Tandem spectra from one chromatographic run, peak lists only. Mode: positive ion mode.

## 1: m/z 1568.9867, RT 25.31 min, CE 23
202.0886 100
720.3646 63
180.0199 62
908.9714 62
260.2768 61
195.6823 60
1325.9750 58
347.3567 58
205.7973 57
160.4452 57
328.4059 55
790.0728 55
243.5846 54
151.4818 53

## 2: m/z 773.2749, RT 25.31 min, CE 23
531.2502 100
88.9782 94
121.1396 81
209.7570 74
201.9907 68
82.9449 68
139.0710 67

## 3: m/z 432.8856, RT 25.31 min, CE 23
68.3977 100
143.3024 100
76.1506 100
323.0071 99
156.2602 94
60.7767 92
132.5185 91
242.5407 85

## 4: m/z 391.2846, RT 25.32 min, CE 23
87.0990 100
219.7746 94
278.9818 86
134.0734 82
239.7979 79

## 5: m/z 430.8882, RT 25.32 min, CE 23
203.0849 100
361.0272 63
360.0284 35
87.9239 23
50.0633 20
307.8813 20
399.3046 19
291.9583 19
70.9092 17

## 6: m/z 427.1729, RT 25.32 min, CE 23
427.1740 100
126.9598 24
255.7398 23
305.8689 22

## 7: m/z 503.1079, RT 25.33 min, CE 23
299.0618 100
415.0369 85
281.0518 40
167.0559 29
87.0128 23
204.0194 21
139.1609 19

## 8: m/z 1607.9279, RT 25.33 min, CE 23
1290.7632 100
183.6916 92
201.8099 91
902.8740 90
1429.4921 90
1446.7372 87

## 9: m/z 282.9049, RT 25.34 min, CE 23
237.1999 100
151.9775 99

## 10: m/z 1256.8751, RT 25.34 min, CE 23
174.2248 100
1033.6450 98
912.1041 97
379.6885 90
390.3183 82

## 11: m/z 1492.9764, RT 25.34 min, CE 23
344.8134 100
288.1735 100
433.7645 98
248.7576 97
678.9975 92
829.4107 91
553.0292 90

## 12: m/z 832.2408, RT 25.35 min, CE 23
355.0701 100
299.0617 42
429.0907 18
415.0347 17
221.0846 16
239.0957 15
281.0519 13
503.1118 10
359.0297 8
570.7796 8
295.1043 7
774.2832 7
99.8587 6
561.3756 6

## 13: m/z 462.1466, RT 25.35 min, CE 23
429.0273 100
357.1709 93
238.2959 86
307.8891 86
429.1415 86
175.9969 82
98.9761 80
351.0036 79

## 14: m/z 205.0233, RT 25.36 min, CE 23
205.0231 100
88.9781 10
58.9872 10
103.1041 9

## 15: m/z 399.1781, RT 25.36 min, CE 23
399.1779 100
50.1150 2
53.6395 2
65.7184 2
94.8211 2
116.4876 2
132.3604 2
51.2262 2
85.4530 2
59.8108 2
223.8994 2
197.6018 2
107.8408 2

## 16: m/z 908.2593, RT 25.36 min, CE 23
706.1722 100
243.7584 93
298.1675 91
262.3044 87
139.9049 85
250.8634 84
429.8196 80

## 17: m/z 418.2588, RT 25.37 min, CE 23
81.6560 100
247.5750 89
355.5642 87
52.7068 87
321.5507 84
102.6686 81
76.1336 79
382.1038 77
64.7277 74
65.7825 74
66.3838 72
60.9735 68

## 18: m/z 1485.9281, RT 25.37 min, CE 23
509.5306 100
1046.1631 94
739.9550 91
416.0431 91
951.7185 88
306.7079 87
1161.3524 86
668.5182 86
287.7780 84
308.9497 80
718.5797 77
160.9878 74

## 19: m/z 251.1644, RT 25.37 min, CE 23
251.1641 100
135.0806 30

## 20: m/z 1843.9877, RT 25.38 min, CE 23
1052.2554 100
384.7327 98
602.1672 92
1681.8569 90
609.1366 88
1096.1415 87
1458.4431 82

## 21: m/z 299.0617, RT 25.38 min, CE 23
299.0620 100
64.0475 54
295.9612 51
65.8883 40

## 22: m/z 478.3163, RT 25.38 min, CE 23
366.4293 100
167.9594 97

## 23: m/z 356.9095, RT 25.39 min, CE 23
287.0067 100
91.0575 83
64.9264 78
338.0001 72
332.9211 68
184.8105 64
257.1300 64

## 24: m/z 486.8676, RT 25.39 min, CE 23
196.2676 100
283.5794 92
436.0480 90
72.5346 85
125.2729 84
130.1482 84
158.6285 82
76.2773 81
127.4399 81
233.6907 81
408.9849 79
189.6874 77
58.7330 77
55.8499 76

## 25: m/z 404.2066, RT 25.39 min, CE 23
56.4385 100
106.7633 99
69.4109 94
79.6157 92
307.4198 91
162.9218 91
281.2327 91
135.7344 86
58.7321 84
51.5227 80
56.5158 71

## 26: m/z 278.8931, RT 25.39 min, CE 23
105.4437 100
181.9590 100
82.6899 94
104.2262 86
90.5894 82
61.3524 82
68.8052 81
69.3255 80
58.2345 77
196.5799 76
72.4703 72
69.4412 72

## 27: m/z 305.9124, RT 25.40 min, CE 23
112.0881 100
242.2799 97
300.7377 95
134.8786 92
117.9188 89

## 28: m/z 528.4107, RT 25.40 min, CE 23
202.0655 100
334.8252 75
277.0446 74
491.6679 73
505.4814 70
514.4547 70
251.1136 69
410.1456 64

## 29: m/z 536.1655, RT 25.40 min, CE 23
299.0620 100
503.1064 41
415.0369 33
281.0510 27
470.5032 16
108.9073 16
518.6336 15
519.1361 15
419.1155 14
420.0391 14
277.7847 14

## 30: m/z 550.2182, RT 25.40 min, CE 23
68.9775 100
295.9311 96
171.9687 93
293.2620 84
396.1275 82

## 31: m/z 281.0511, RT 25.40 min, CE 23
281.0508 100
53.9788 36
130.1339 33
203.2249 32
61.9820 30

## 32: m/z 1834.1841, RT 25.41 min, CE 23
815.6982 100
1654.5844 100
219.2809 98
901.0529 98
202.0662 93
537.9934 91
378.7632 89
946.3416 88
197.3960 88
443.1548 87
161.5325 86
312.9453 79

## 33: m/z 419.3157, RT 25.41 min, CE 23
227.0229 100
390.2707 91
168.8690 84
62.9359 81

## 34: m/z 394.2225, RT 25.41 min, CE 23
88.9785 100
113.8590 97
189.1124 95
116.0623 88
292.8369 86
308.7325 85
298.1358 85
309.8348 81
221.9507 79
189.1373 77

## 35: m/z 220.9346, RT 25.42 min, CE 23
90.9766 100
154.0347 16
166.0763 14
91.9607 13
190.1842 13
188.1260 13

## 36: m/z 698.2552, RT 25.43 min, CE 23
295.1035 100
369.1221 93
221.0846 76
239.0950 67
299.0630 37
80.9480 36
500.4888 31
412.4847 30
612.4925 29
178.9934 26
388.8838 25

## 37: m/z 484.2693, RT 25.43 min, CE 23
484.2763 100
95.0946 75
424.9779 62
141.8910 61
260.1941 58

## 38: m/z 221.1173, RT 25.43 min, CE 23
221.1171 100
90.9766 36
158.1503 5
204.7836 5
91.9563 5

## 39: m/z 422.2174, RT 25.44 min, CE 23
82.8995 100
88.9782 92
110.0662 84
240.2934 84
77.0646 81

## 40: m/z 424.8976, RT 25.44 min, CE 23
425.1736 100
425.2159 67
424.2188 47
424.9821 28

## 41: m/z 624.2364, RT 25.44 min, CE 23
366.7321 100
318.0621 97
302.9036 91
78.9812 88
148.8297 85
492.0587 82
283.3110 80

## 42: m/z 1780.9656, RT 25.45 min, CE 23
1462.1545 100
202.0656 94
776.7258 86
1022.3613 84
1408.6671 79
1574.5607 79
216.5146 76
258.8783 66

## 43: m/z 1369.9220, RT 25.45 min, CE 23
1191.3945 100
488.5994 96
384.7389 91
407.6436 89
228.8755 88
223.5740 81

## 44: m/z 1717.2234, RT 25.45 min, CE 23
768.8415 100
589.1902 92
167.6696 86
375.4380 84
367.2801 83
191.6511 82
181.2090 81
173.5896 81
181.8614 79
284.0599 78
161.5312 78

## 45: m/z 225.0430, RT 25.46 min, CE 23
225.0427 100
73.8838 29
88.9783 26
98.9470 24

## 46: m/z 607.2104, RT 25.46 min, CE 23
88.9782 100
287.7881 99
153.8648 92
400.6729 89
117.9921 87

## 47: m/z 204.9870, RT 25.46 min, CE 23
204.9868 100
88.9780 10
75.0686 8
58.9980 8
201.9543 8

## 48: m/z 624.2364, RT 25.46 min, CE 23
345.2209 100
368.9560 97
321.4285 89

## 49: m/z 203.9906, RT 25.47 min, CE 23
203.9907 100
156.0074 11
200.0355 11
135.8801 11

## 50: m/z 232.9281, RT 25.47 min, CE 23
194.9333 100
227.1207 93
138.9956 89

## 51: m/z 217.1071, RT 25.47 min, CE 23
217.1063 100
154.9595 26
55.9601 22
207.2194 20

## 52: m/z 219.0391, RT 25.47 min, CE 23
219.0391 100
214.8897 29
151.1824 28
198.0676 25

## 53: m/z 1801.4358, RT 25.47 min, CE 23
331.5995 100
151.4839 96
279.6986 92
205.4401 91
243.3043 89

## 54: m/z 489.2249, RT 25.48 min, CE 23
489.2251 100
418.9971 11
295.7199 7
207.0578 7
105.0889 7
205.8913 6

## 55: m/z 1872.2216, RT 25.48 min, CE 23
228.9336 100
156.5106 85
1396.0122 82
1519.1954 81
231.6082 78
472.3956 74
461.3437 71
175.0529 71
164.8716 69
226.3486 64

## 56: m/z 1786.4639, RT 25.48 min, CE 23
202.0655 100
1025.4910 76
905.1735 73
1453.2391 70
1478.1681 66
375.0881 65
243.9741 65

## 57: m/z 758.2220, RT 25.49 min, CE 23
299.0617 100
503.1068 63
429.0886 60
415.0365 41
355.0702 39
359.0284 33
281.0509 28
239.0950 23
221.0847 15
149.0449 12
225.0433 11
167.0558 11
341.0189 9
295.1038 7

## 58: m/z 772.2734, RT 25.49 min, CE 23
88.9784 100
80.9480 89
221.0846 88
369.1248 64
690.7055 55
215.8181 54
704.3865 54
613.6588 53
690.6121 53
531.6801 53
225.1123 51
257.9138 51

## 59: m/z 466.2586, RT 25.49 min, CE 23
96.0523 100
358.9600 97
73.0881 90
155.1073 88
143.9341 87
208.1806 85

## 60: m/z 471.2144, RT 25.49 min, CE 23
471.2138 100
254.9231 33
339.8394 30
143.1113 30

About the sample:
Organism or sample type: Homo sapiens
Acquired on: Thermo Orbitrap Exploris 240
Treatment: mock infection
Strain: HFF-hTERT fibroblasts
Material: cultured fibroblast cells
Time: 24 hours post infection
Run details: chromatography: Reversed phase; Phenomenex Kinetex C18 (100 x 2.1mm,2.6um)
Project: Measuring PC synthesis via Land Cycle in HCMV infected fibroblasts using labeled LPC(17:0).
